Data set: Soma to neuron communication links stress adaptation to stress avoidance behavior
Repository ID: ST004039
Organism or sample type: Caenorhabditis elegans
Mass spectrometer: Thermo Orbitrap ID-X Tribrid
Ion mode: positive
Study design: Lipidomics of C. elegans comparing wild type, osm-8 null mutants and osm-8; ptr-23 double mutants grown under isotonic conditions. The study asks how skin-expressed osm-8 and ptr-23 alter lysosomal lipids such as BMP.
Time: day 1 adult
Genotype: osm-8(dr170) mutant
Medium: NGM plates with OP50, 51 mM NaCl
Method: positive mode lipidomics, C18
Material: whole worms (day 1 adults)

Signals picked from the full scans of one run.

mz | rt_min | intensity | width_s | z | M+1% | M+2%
754.5281 | 6.94 | 1.5e5 | 17 | - | - | -
776.2315 | 6.94 | 1.0e5 | 12 | - | - | -
357.1518 | 6.94 | 1.0e5 | 56 | - | - | -
466.3006 | 6.96 | 1.9e5 | 62 | - | - | -
341.1567 | 6.96 | 1.5e5 | 79 | - | - | -
455.2249 | 6.96 | 1.0e5 | 74 | - | - | -
762.5638 | 6.96 | 9.6e4 | 12 | - | - | -
456.4408 | 6.99 | 1.5e5 | 6 | - | - | -
778.5580 | 6.99 | 1.5e5 | 18 | - | - | -
504.3528 | 6.99 | 1.1e5 | 176 | - | - | -
350.2535 | 6.99 | 1.0e5 | 233 | - | - | -
784.4905 | 7.01 | 1.0e6 | 8 | 1 | 54 | -
854.5894 | 7.01 | 1.1e5 | 18 | 1 | 72 | -
698.4981 | 7.01 | 1.1e5 | 8 | - | - | -
826.5591 | 7.01 | 1.1e5 | 6 | - | - | -
823.5656 | 7.04 | 1.7e5 | 9 | - | - | -
670.4675 | 7.04 | 1.6e5 | 8 | - | - | -
802.4980 | 7.04 | 1.4e5 | 11 | - | - | -
841.4967 | 7.04 | 1.2e5 | 6 | - | - | -
360.2742 | 7.04 | 1.1e5 | 187 | - | - | -
386.2899 | 7.04 | 1.0e5 | 234 | - | - | -
860.5900 | 7.06 | 7.9e5 | 8 | 1 | 52 | -
702.5061 | 7.06 | 6.9e5 | 8 | 1 | 49 | -
836.5426 | 7.06 | 2.8e5 | 9 | 1 | 45 | -
812.5789 | 7.06 | 2.2e5 | 12 | 1 | 57 | -
889.6411 | 7.06 | 1.2e5 | 6 | - | - | -
786.5010 | 7.09 | 2.8e5 | 12 | - | - | -
717.4605 | 7.09 | 2.4e5 | 8 | - | - | -
956.6130 | 7.09 | 2.0e5 | 6 | - | - | -
717.2100 | 7.09 | 1.8e5 | 11 | 2 | 64 | -
474.3057 | 7.09 | 1.6e5 | 35 | - | - | -
573.9696 | 7.09 | 1.1e5 | 11 | - | - | -
1433.4128 | 7.11 | 2.1e5 | 6 | - | - | -
955.6098 | 7.11 | 1.6e5 | 8 | 3 | 188 | -
674.9230 | 7.11 | 1.5e5 | 14 | 2 | 68 | -
758.5320 | 7.14 | 2.1e5 | 9 | 1 | 40 | -
780.5166 | 7.14 | 2.0e5 | 11 | 1 | 55 | -
414.2693 | 7.14 | 1.2e5 | 81 | - | - | -
540.3381 | 7.14 | 1.0e5 | 33 | - | - | -
458.3110 | 7.14 | 9.7e4 | 408 | - | - | -
1348.8395 | 7.16 | 2.3e5 | 9 | 1 | 50 | -
899.2274 | 7.16 | 1.9e5 | 11 | 3 | 157 | -
434.3108 | 7.16 | 1.3e5 | 82 | - | - | -
675.1740 | 7.16 | 9.8e4 | 8 | - | - | -
466.4250 | 7.19 | 2.9e5 | 8 | 1 | 38 | -
750.5063 | 7.19 | 1.6e5 | 8 | - | - | -
1349.3409 | 7.19 | 1.4e5 | 12 | 2 | 81 | -
365.2363 | 7.19 | 1.1e5 | 185 | - | - | -
812.5195 | 7.21 | 3.0e5 | 12 | 1 | 47 | -
786.5275 | 7.21 | 1.1e5 | 33 | - | - | -
836.5789 | 7.24 | 2.2e5 | 11 | 1 | 63 | -
800.5794 | 7.27 | 4.8e5 | 9 | 1 | 50 | -
816.5540 | 7.27 | 1.7e5 | 8 | - | - | -
866.5100 | 7.27 | 1.1e5 | 9 | - | - | -
886.6059 | 7.29 | 7.2e5 | 9 | 1 | 55 | -
798.5276 | 7.29 | 6.4e5 | 8 | 1 | 52 | -
1102.2029 | 7.29 | 1.2e5 | 9 | - | - | -
832.6049 | 7.29 | 1.1e5 | 23 | - | - | -
825.5830 | 7.29 | 1.1e5 | 14 | - | - | -
281.2474 | 7.29 | 9.6e4 | 210 | - | - | -
484.4358 | 7.32 | 8.8e5 | 8 | 1 | 30 | -
828.6052 | 7.32 | 2.6e5 | 8 | 1 | 44 | -
584.4517 | 7.34 | 6.3e5 | 8 | 1 | 33 | -
419.3857 | 7.34 | 5.9e5 | 8 | 1 | 32 | -
442.4616 | 7.34 | 4.6e5 | 8 | 1 | 34 | -
414.4303 | 7.34 | 2.5e5 | 6 | - | - | -
874.5434 | 7.34 | 2.3e5 | 8 | - | - | -
361.3827 | 7.34 | 2.2e5 | 6 | - | - | -
830.5885 | 7.34 | 1.7e5 | 6 | - | - | -
707.5933 | 7.34 | 1.6e5 | 8 | - | - | -
788.5220 | 7.34 | 1.4e5 | 6 | 1 | 44 | -
366.2483 | 7.37 | 1.5e5 | 82 | - | - | -
392.2640 | 7.39 | 3.6e5 | 82 | - | - | -
502.3370 | 7.39 | 1.1e5 | 81 | - | - | -
406.2432 | 7.42 | 6.0e5 | 84 | - | - | -
350.2171 | 7.42 | 4.9e5 | 84 | - | - | -
390.2484 | 7.42 | 4.7e5 | 132 | - | - | -
334.2222 | 7.42 | 4.4e5 | 131 | - | - | -
399.3830 | 7.42 | 3.6e5 | 8 | - | - | -
905.5143 | 7.42 | 3.3e5 | 6 | - | - | -
388.2691 | 7.42 | 3.1e5 | 90 | - | - | -
348.2378 | 7.42 | 3.0e5 | 84 | - | - | -
883.5321 | 7.42 | 2.3e5 | 6 | 1 | 57 | -
446.3109 | 7.42 | 2.1e5 | 84 | - | - | -
294.1909 | 7.42 | 2.0e5 | 62 | - | - | -
426.2695 | 7.42 | 1.3e5 | 68 | - | - | -
364.2327 | 7.44 | 5.7e5 | 84 | - | - | -
774.5039 | 7.44 | 4.0e5 | 9 | 1 | 46 | -
916.5479 | 7.44 | 3.5e5 | 8 | 1 | 62 | -
888.5166 | 7.44 | 2.7e5 | 8 | 1 | 58 | -
760.5483 | 7.44 | 2.5e5 | 8 | 1 | 43 | -
690.5063 | 7.44 | 1.7e5 | 12 | 1 | 43 | -
703.5099 | 7.44 | 1.7e5 | 11 | - | - | -
476.3214 | 7.44 | 1.3e5 | 93 | - | - | -
929.5430 | 7.44 | 1.2e5 | 8 | - | - | -
371.3054 | 7.47 | 7.1e5 | 14 | 1 | 29 | -
404.2640 | 7.47 | 4.5e5 | 134 | - | - | -
416.3003 | 7.47 | 1.5e5 | 300 | - | - | -
314.1959 | 7.47 | 1.2e5 | 81 | - | - | -
360.2743 | 7.47 | 1.0e5 | 125 | - | - | -
366.3727 | 7.49 | 3.6e5 | 11 | 1 | 26 | -
399.1989 | 7.49 | 1.1e5 | 20 | - | - | -
290.1960 | 7.52 | 2.2e5 | 85 | - | - | -
372.2378 | 7.52 | 1.7e5 | 87 | - | - | -
562.3578 | 7.52 | 1.1e5 | 79 | - | - | -
420.2952 | 7.52 | 1.1e5 | 272 | - | - | -
722.4750 | 7.54 | 3.2e5 | 6 | 1 | 41 | -
788.5792 | 7.57 | 2.2e5 | 12 | 1 | 42 | -
812.5793 | 7.57 | 1.9e5 | 11 | - | - | -
644.4938 | 7.59 | 1.1e5 | 58 | - | - | -
886.3986 | 7.62 | 2.0e5 | 8 | 1 | 59 | -
914.4303 | 7.62 | 1.7e5 | 9 | 1 | 46 | -
869.3714 | 7.62 | 1.2e5 | 6 | 1 | 56 | -
927.4240 | 7.62 | 9.7e4 | 8 | - | - | -
359.2062 | 7.62 | 9.7e4 | 181 | - | - | -
836.5918 | 7.64 | 4.2e5 | 6 | 1 | 53 | 20
852.5735 | 7.64 | 3.9e5 | 9 | 1 | 70 | -
838.5345 | 7.64 | 1.7e5 | 9 | 1 | 77 | -
866.5091 | 7.64 | 1.4e5 | 6 | - | - | -
1102.2028 | 7.67 | 1.1e5 | 9 | - | - | -
932.5384 | 7.67 | 1.1e5 | 6 | - | - | -
758.5324 | 7.72 | 1.5e5 | 9 | 1 | 48 | -
783.5287 | 7.72 | 1.0e5 | 8 | - | - | -
446.2745 | 7.75 | 2.5e5 | 283 | - | - | -
760.5480 | 7.75 | 2.2e5 | 9 | 1 | 50 | -
774.5277 | 7.75 | 1.4e5 | 8 | - | - | -
1017.1268 | 7.77 | 1.5e5 | 11 | 2 | 121 | -
786.5061 | 7.80 | 1.0e6 | 8 | 1 | 55 | -
711.4938 | 7.80 | 8.4e5 | 8 | 1 | 48 | 11
740.5454 | 7.80 | 2.9e5 | 8 | 1 | 55 | -
809.5434 | 7.80 | 2.2e5 | 6 | - | - | -
386.2535 | 7.80 | 1.8e5 | 85 | - | - | -
690.5061 | 7.80 | 1.6e5 | 11 | 1 | 39 | -
1050.3370 | 7.80 | 1.4e5 | 11 | 3 | 113 | -
407.2469 | 7.80 | 1.2e5 | 23 | - | - | -
736.4909 | 7.80 | 1.2e5 | 8 | - | - | -
474.3421 | 7.80 | 1.1e5 | 44 | - | - | -
788.0052 | 7.80 | 1.0e5 | 24 | - | - | -
808.4876 | 7.80 | 1.0e5 | 6 | - | - | -
352.2327 | 7.82 | 3.7e5 | 84 | - | - | -
817.4983 | 7.82 | 2.2e5 | 8 | - | - | -
795.5164 | 7.82 | 1.5e5 | 6 | - | - | -
854.5679 | 7.82 | 1.5e5 | 8 | - | - | -
840.5750 | 7.82 | 1.3e5 | 6 | - | - | -
623.5033 | 7.82 | 1.1e5 | 6 | - | - | -
538.3218 | 7.82 | 1.0e5 | 125 | - | - | -
336.2378 | 7.85 | 1.4e5 | 243 | - | - | -
436.2901 | 7.85 | 1.3e5 | 15 | - | - | -
316.2480 | 7.85 | 9.8e4 | 237 | - | - | -
834.5635 | 7.87 | 2.2e5 | 9 | 1 | 41 | -
358.2586 | 7.87 | 1.4e5 | 341 | - | - | -
480.3162 | 7.87 | 1.0e5 | 79 | - | - | -
764.5223 | 7.87 | 1.0e5 | 12 | - | - | -
836.5786 | 7.90 | 2.3e5 | 11 | 1 | 57 | -
409.2626 | 7.90 | 9.9e4 | 74 | - | - | -
346.2586 | 7.90 | 9.9e4 | 324 | - | - | -
810.5634 | 7.90 | 9.5e4 | 9 | - | - | -
724.5143 | 7.92 | 7.1e5 | 9 | 1 | 54 | 12
737.5101 | 7.92 | 3.6e5 | 9 | 1 | 72 | -
888.5590 | 7.92 | 1.8e5 | 6 | - | - | -
488.2850 | 7.92 | 1.3e5 | 297 | - | - | -
696.4831 | 7.95 | 8.0e5 | 9 | 1 | 50 | -
710.4750 | 7.95 | 5.0e5 | 8 | 1 | 46 | -
1483.0029 | 7.95 | 1.4e5 | 6 | 1 | 139 | -
908.5392 | 7.95 | 1.4e5 | 12 | - | - | -
815.5420 | 7.97 | 2.4e5 | 12 | 2 | 76 | -
707.5697 | 7.97 | 2.0e5 | 6 | - | - | -
814.5369 | 7.97 | 1.7e5 | 14 | - | - | -
454.4616 | 7.97 | 1.4e5 | 6 | - | - | -
1217.8198 | 7.97 | 1.3e5 | 6 | - | - | -
816.5524 | 8.00 | 6.3e5 | 12 | 1 | 49 | 11
804.5923 | 8.00 | 3.2e5 | 12 | - | - | -
827.0379 | 8.00 | 1.7e5 | 9 | - | - | -
327.2164 | 8.00 | 1.0e5 | 324 | - | - | -
842.5092 | 8.02 | 2.0e5 | 12 | 1 | 56 | -
698.4755 | 8.02 | 1.8e5 | 11 | - | - | -
921.6683 | 8.02 | 1.2e5 | 9 | - | - | -
909.5430 | 8.02 | 1.2e5 | 9 | - | - | -
804.5136 | 8.05 | 5.0e5 | 12 | 1 | 41 | -
852.5510 | 8.05 | 2.5e5 | 9 | 1 | 71 | -
804.4903 | 8.05 | 1.9e5 | 9 | 1 | 42 | -
891.6564 | 8.05 | 1.6e5 | 12 | - | - | -
888.6222 | 8.05 | 1.5e5 | 8 | - | - | -
824.5907 | 8.08 | 9.6e5 | 9 | 1 | 53 | 15
813.5385 | 8.08 | 2.8e5 | 9 | - | - | -
354.3727 | 8.08 | 2.2e5 | 6 | - | - | -
807.5256 | 8.08 | 1.1e5 | 9 | 2 | 124 | -
802.5958 | 8.10 | 2.2e5 | 18 | 1 | 52 | -
788.2557 | 8.10 | 1.7e5 | 6 | - | - | -
814.5015 | 8.10 | 1.2e5 | 9 | - | - | -
736.4912 | 8.13 | 3.7e5 | 9 | 1 | 49 | -
867.5857 | 8.13 | 1.6e5 | 6 | - | - | -
839.5542 | 8.15 | 5.8e5 | 8 | 1 | 45 | -
786.5065 | 8.15 | 4.2e5 | 8 | 1 | 57 | -
422.2745 | 8.15 | 2.2e5 | 46 | - | - | -
993.6211 | 8.15 | 1.3e5 | 9 | 3 | 125 | -
844.5101 | 8.15 | 1.2e5 | 11 | - | - | -
776.5193 | 8.18 | 3.1e5 | 12 | 1 | 44 | -
705.5536 | 8.18 | 2.5e5 | 8 | 1 | 47 | -
339.1412 | 8.18 | 1.4e5 | 41 | - | - | -
294.1909 | 8.20 | 1.8e5 | 43 | - | - | -
341.1568 | 8.20 | 1.5e5 | 43 | - | - | -
836.5790 | 8.20 | 1.4e5 | 11 | - | - | -
414.2694 | 8.20 | 1.1e5 | 29 | - | - | -
370.2587 | 8.23 | 1.0e5 | 85 | - | - | -
346.2222 | 8.25 | 5.6e5 | 434 | - | - | -
435.3806 | 8.25 | 4.2e5 | 9 | 1 | 25 | -
888.5589 | 8.25 | 4.1e5 | 8 | 1 | 61 | -
437.3453 | 8.25 | 2.8e5 | 41 | - | - | -
374.2534 | 8.25 | 2.6e5 | 132 | - | - | -
395.3881 | 8.25 | 2.3e5 | 9 | 1 | 29 | -
796.5118 | 8.25 | 1.6e5 | 12 | - | - | -
295.1150 | 8.25 | 1.4e5 | 20 | - | - | -
311.1462 | 8.25 | 1.4e5 | 41 | - | - | -
750.5267 | 8.25 | 1.2e5 | 8 | - | - | -
271.1149 | 8.25 | 1.0e5 | 41 | - | - | -
433.2541 | 8.25 | 9.8e4 | 41 | - | - | -
477.2798 | 8.25 | 9.6e4 | 40 | - | - | -
323.1463 | 8.28 | 1.6e5 | 26 | - | - | -
329.1568 | 8.28 | 1.5e5 | 23 | - | - | -
283.1149 | 8.28 | 1.2e5 | 38 | - | - | -
914.5743 | 8.28 | 1.0e5 | 8 | - | - | -
823.6037 | 8.30 | 7.4e5 | 8 | 1 | 50 | 17
788.5430 | 8.30 | 2.6e5 | 9 | - | - | -
724.4903 | 8.30 | 1.9e5 | 8 | - | - | -
368.2277 | 8.30 | 1.5e5 | 46 | - | - | -
465.2889 | 8.30 | 9.6e4 | 97 | - | - | -
454.4616 | 8.33 | 1.4e5 | 6 | - | - | -
790.5376 | 8.36 | 2.8e5 | 9 | 1 | 70 | -
797.5435 | 8.36 | 1.4e5 | 9 | - | - | -
800.5432 | 8.38 | 3.3e5 | 9 | 1 | 44 | -
427.3778 | 8.38 | 1.1e5 | 26 | - | - | -
480.4773 | 8.41 | 6.7e5 | 8 | 1 | 35 | -
276.1803 | 8.41 | 1.1e5 | 336 | - | - | -
818.5692 | 8.43 | 4.2e5 | 9 | 1 | 63 | -
776.5435 | 8.43 | 9.6e4 | 11 | - | - | -
447.3466 | 8.46 | 3.2e5 | 9 | 1 | 26 | -
686.4749 | 8.46 | 2.1e5 | 11 | - | - | -
492.4046 | 8.46 | 1.7e5 | 12 | - | - | -
449.2941 | 8.46 | 1.2e5 | 44 | - | - | -
726.5013 | 8.46 | 1.2e5 | 18 | - | - | -
411.4195 | 8.48 | 5.0e5 | 8 | 1 | 40 | -
752.5218 | 8.48 | 4.1e5 | 11 | 1 | 48 | -
814.5953 | 8.48 | 2.0e5 | 11 | 1 | 70 | -
830.6206 | 8.51 | 2.6e5 | 11 | 1 | 40 | -
830.5272 | 8.51 | 1.5e5 | 12 | 1 | 61 | -
868.5248 | 8.51 | 9.8e4 | 8 | - | - | -
803.5386 | 8.53 | 3.6e5 | 24 | - | - | -
838.6069 | 8.53 | 3.0e5 | 9 | 1 | 55 | -
362.2975 | 8.53 | 2.0e5 | 8 | - | - | -
760.5481 | 8.53 | 1.6e5 | 20 | 1 | 46 | -
514.4827 | 8.56 | 2.7e5 | 8 | - | - | -
1398.0193 | 8.56 | 2.7e5 | 6 | 1 | 79 | -
902.5752 | 8.56 | 2.2e5 | 8 | 1 | 45 | -
784.4884 | 8.56 | 1.7e5 | 6 | - | - | -
814.5588 | 8.56 | 1.6e5 | 9 | 1 | 49 | -
800.5913 | 8.56 | 1.5e5 | 12 | 1 | 72 | -
1348.0026 | 8.58 | 1.5e5 | 6 | - | - | -
914.5745 | 8.61 | 9.0e5 | 8 | 1 | 62 | 20
674.4750 | 8.63 | 2.5e5 | 12 | 1 | 37 | -
897.5478 | 8.63 | 1.5e5 | 8 | - | - | -
886.5128 | 8.66 | 6.6e5 | 11 | 1 | 67 | 29
858.4817 | 8.66 | 5.5e5 | 11 | 1 | 57 | 17
899.5086 | 8.66 | 3.2e5 | 11 | 1 | 59 | 22
460.2537 | 8.66 | 1.0e5 | 280 | - | - | -
928.5602 | 8.66 | 9.9e4 | 8 | - | - | -
776.5430 | 8.69 | 2.6e5 | 9 | 1 | 50 | -
712.4906 | 8.71 | 4.6e5 | 9 | 1 | 41 | -
827.5543 | 8.71 | 4.0e5 | 9 | - | - | -
405.2674 | 8.71 | 1.0e5 | 46 | - | - | -
802.5350 | 8.76 | 7.3e5 | 35 | - | - | -
358.2950 | 8.76 | 1.1e5 | 46 | - | - | -
838.6065 | 8.79 | 2.8e5 | 11 | 1 | 41 | -
864.6215 | 8.81 | 7.3e5 | 8 | 1 | 51 | 14
810.5530 | 8.81 | 1.0e5 | 6 | - | - | -
792.5142 | 8.84 | 4.0e5 | 9 | 1 | 42 | -
909.6688 | 8.84 | 1.5e5 | 8 | - | - | -
792.4773 | 8.84 | 1.1e5 | 9 | - | - | -
1199.3153 | 8.84 | 9.7e4 | 6 | - | - | -
804.0456 | 8.86 | 2.7e5 | 6 | - | - | -
815.0367 | 8.86 | 2.6e5 | 8 | - | - | -
879.6586 | 8.86 | 2.4e5 | 11 | 1 | 55 | -
830.5101 | 8.86 | 2.1e5 | 11 | 1 | 55 | -
771.5631 | 8.86 | 1.8e5 | 9 | - | - | -
896.5381 | 8.86 | 1.5e5 | 9 | 1 | 74 | -
764.5427 | 8.86 | 1.4e5 | 9 | - | - | -
893.6719 | 8.86 | 1.4e5 | 9 | 1 | 57 | -
1210.8113 | 8.86 | 1.2e5 | 8 | - | - | -
826.6076 | 8.89 | 2.4e5 | 9 | 1 | 44 | -
852.5511 | 8.91 | 3.3e5 | 9 | 1 | 67 | -
762.5639 | 8.91 | 2.1e5 | 9 | 1 | 45 | -
888.6219 | 8.91 | 1.8e5 | 8 | - | - | -
788.5908 | 8.91 | 1.6e5 | 6 | - | - | -
711.5408 | 8.91 | 1.4e5 | 6 | - | - | -
773.1480 | 8.91 | 1.1e5 | 11 | - | - | -
840.5507 | 8.94 | 1.1e5 | 14 | - | - | -
692.5222 | 8.96 | 6.4e5 | 8 | 1 | 39 | -
724.4907 | 8.96 | 3.6e5 | 8 | 1 | 32 | -
752.5199 | 8.96 | 3.3e5 | 12 | 1 | 51 | -
294.1910 | 8.99 | 1.7e5 | 33 | - | - | -
726.5296 | 8.99 | 1.4e5 | 6 | - | - | -
698.4988 | 8.99 | 1.1e5 | 6 | - | - | -
814.5588 | 9.01 | 2.0e5 | 11 | 1 | 56 | -
450.3060 | 9.01 | 1.7e5 | 32 | - | - | -
654.5301 | 9.01 | 1.5e5 | 6 | - | - | -
336.2379 | 9.01 | 1.3e5 | 78 | - | - | -
409.2630 | 9.01 | 1.1e5 | 29 | - | - | -
339.1413 | 9.04 | 1.1e5 | 27 | - | - | -
788.5221 | 9.07 | 9.7e5 | 9 | 1 | 55 | -
662.4753 | 9.07 | 4.5e5 | 8 | 1 | 39 | -
466.3008 | 9.07 | 1.7e5 | 29 | - | - | -
304.2117 | 9.07 | 1.6e5 | 84 | - | - | -
426.2696 | 9.07 | 1.1e5 | 27 | - | - | -
826.5590 | 9.09 | 7.7e5 | 8 | 1 | 51 | -
386.2536 | 9.09 | 1.7e5 | 37 | - | - | -
369.1885 | 9.09 | 1.1e5 | 29 | - | - | -
790.5353 | 9.12 | 6.9e5 | 11 | 1 | 42 | -
827.6099 | 9.12 | 9.9e4 | 8 | - | - | -
750.5064 | 9.14 | 6.1e5 | 11 | 1 | 48 | -
414.2847 | 9.14 | 1.0e5 | 41 | - | - | -
700.4908 | 9.17 | 4.6e5 | 12 | 1 | 46 | -
847.6031 | 9.17 | 3.4e5 | 8 | 1 | 52 | -
562.3580 | 9.17 | 1.0e5 | 38 | - | - | -
778.5359 | 9.19 | 8.2e5 | 9 | 1 | 46 | -
814.6067 | 9.19 | 2.8e5 | 9 | 1 | 46 | -
478.3008 | 9.19 | 2.5e5 | 32 | - | - | -
460.2903 | 9.19 | 2.0e5 | 33 | - | - | -
480.2801 | 9.19 | 1.6e5 | 29 | - | - | -
368.2278 | 9.19 | 1.5e5 | 26 | - | - | -
885.5480 | 9.22 | 5.3e5 | 8 | 1 | 44 | -
430.2797 | 9.22 | 1.8e5 | 30 | - | - | -
928.5905 | 9.22 | 1.7e5 | 8 | 1 | 53 | -
740.5197 | 9.22 | 1.2e5 | 20 | - | - | -
308.2067 | 9.22 | 1.1e5 | 33 | - | - | -
816.5141 | 9.22 | 1.0e5 | 15 | - | - | -
1088.3489 | 9.22 | 9.7e4 | 8 | 3 | 130 | -
712.4908 | 9.24 | 4.3e5 | 8 | 1 | 40 | -
907.5301 | 9.24 | 4.1e5 | 11 | 1 | 58 | -
625.5188 | 9.24 | 3.1e5 | 8 | - | - | -
930.6059 | 9.24 | 2.6e5 | 8 | 1 | 52 | -
438.2695 | 9.24 | 2.0e5 | 27 | - | - | -
522.3270 | 9.24 | 1.9e5 | 29 | - | - | -
508.3114 | 9.24 | 1.2e5 | 29 | - | - | -
552.3377 | 9.24 | 1.1e5 | 29 | - | - | -
538.3219 | 9.24 | 1.0e5 | 33 | - | - | -
564.3376 | 9.24 | 9.9e4 | 33 | - | - | -
816.7640 | 9.24 | 9.9e4 | 9 | - | - | -
578.3530 | 9.24 | 9.9e4 | 97 | - | - | -
352.2329 | 9.27 | 3.2e5 | 30 | - | - | -
422.2747 | 9.27 | 2.4e5 | 26 | - | - | -
437.3454 | 9.27 | 2.4e5 | 33 | - | - | -
506.3321 | 9.27 | 1.8e5 | 29 | - | - | -
536.3428 | 9.27 | 1.3e5 | 27 | - | - | -
365.2364 | 9.27 | 1.1e5 | 34 | - | - | -
502.3008 | 9.27 | 9.8e4 | 151 | - | - | -
738.5066 | 9.32 | 6.3e5 | 9 | 1 | 45 | -
790.5589 | 9.32 | 3.6e5 | 9 | 1 | 44 | -
441.4664 | 9.34 | 1.5e5 | 6 | - | - | -
753.5203 | 9.34 | 1.1e5 | 9 | - | - | -
854.5664 | 9.37 | 5.1e5 | 8 | 1 | 50 | -
890.6377 | 9.37 | 2.2e5 | 8 | 1 | 51 | -
452.3943 | 9.37 | 1.2e5 | 324 | - | - | -
554.4412 | 9.40 | 9.8e5 | 8 | 1 | 31 | -
407.4245 | 9.40 | 6.6e5 | 8 | 1 | 26 | -
447.4171 | 9.40 | 4.2e5 | 6 | - | - | -
796.5754 | 9.40 | 3.9e5 | 17 | - | - | -
470.4929 | 9.40 | 3.5e5 | 8 | - | - | -
764.5221 | 9.40 | 3.4e5 | 9 | 1 | 48 | -
612.4831 | 9.40 | 2.5e5 | 8 | - | - | -
652.4934 | 9.40 | 1.2e5 | 9 | - | - | -
389.4140 | 9.40 | 1.1e5 | 6 | - | - | -
826.6066 | 9.42 | 5.7e5 | 9 | 1 | 57 | 17
442.4616 | 9.42 | 3.5e5 | 8 | 1 | 30 | -
802.5353 | 9.45 | 9.5e5 | 8 | 1 | 52 | -
838.6063 | 9.45 | 7.2e5 | 8 | 1 | 39 | -
783.5623 | 9.45 | 6.0e5 | 8 | - | - | -
726.5061 | 9.45 | 2.7e5 | 9 | - | - | -
816.6117 | 9.47 | 1.2e5 | 20 | - | - | -
716.5227 | 9.47 | 1.1e5 | 11 | - | - | -
923.6831 | 9.50 | 2.3e5 | 14 | - | - | -
910.5535 | 9.50 | 1.5e5 | 18 | 1 | 61 | -
817.5550 | 9.52 | 5.1e5 | 21 | 2 | 105 | -
829.0530 | 9.52 | 3.1e5 | 11 | - | - | -
893.6725 | 9.52 | 3.0e5 | 9 | 1 | 74 | -
427.4142 | 9.52 | 2.1e5 | 9 | - | - | -
1231.8346 | 9.52 | 1.7e5 | 8 | 1 | 49 | -
422.7615 | 9.52 | 1.6e5 | 8 | - | - | -
907.6882 | 9.52 | 1.4e5 | 11 | 1 | 84 | -
776.5230 | 9.52 | 1.1e5 | 12 | - | - | -
923.5104 | 9.52 | 1.1e5 | 11 | - | - | -
806.5184 | 9.55 | 8.7e5 | 12 | 1 | 57 | -
806.6327 | 9.55 | 3.8e5 | 11 | - | - | -
844.5251 | 9.55 | 3.2e5 | 11 | 1 | 52 | -
1220.3412 | 9.55 | 2.9e5 | 8 | 2 | 163 | -
1494.0532 | 9.55 | 1.0e5 | 9 | - | - | -
688.4907 | 9.57 | 5.7e5 | 9 | 1 | 58 | -
778.5347 | 9.57 | 2.6e5 | 9 | - | - | -
806.4907 | 9.57 | 1.5e5 | 11 | - | - | -
650.4755 | 9.57 | 1.5e5 | 8 | - | - | -
924.6885 | 9.57 | 1.1e5 | 11 | - | - | -
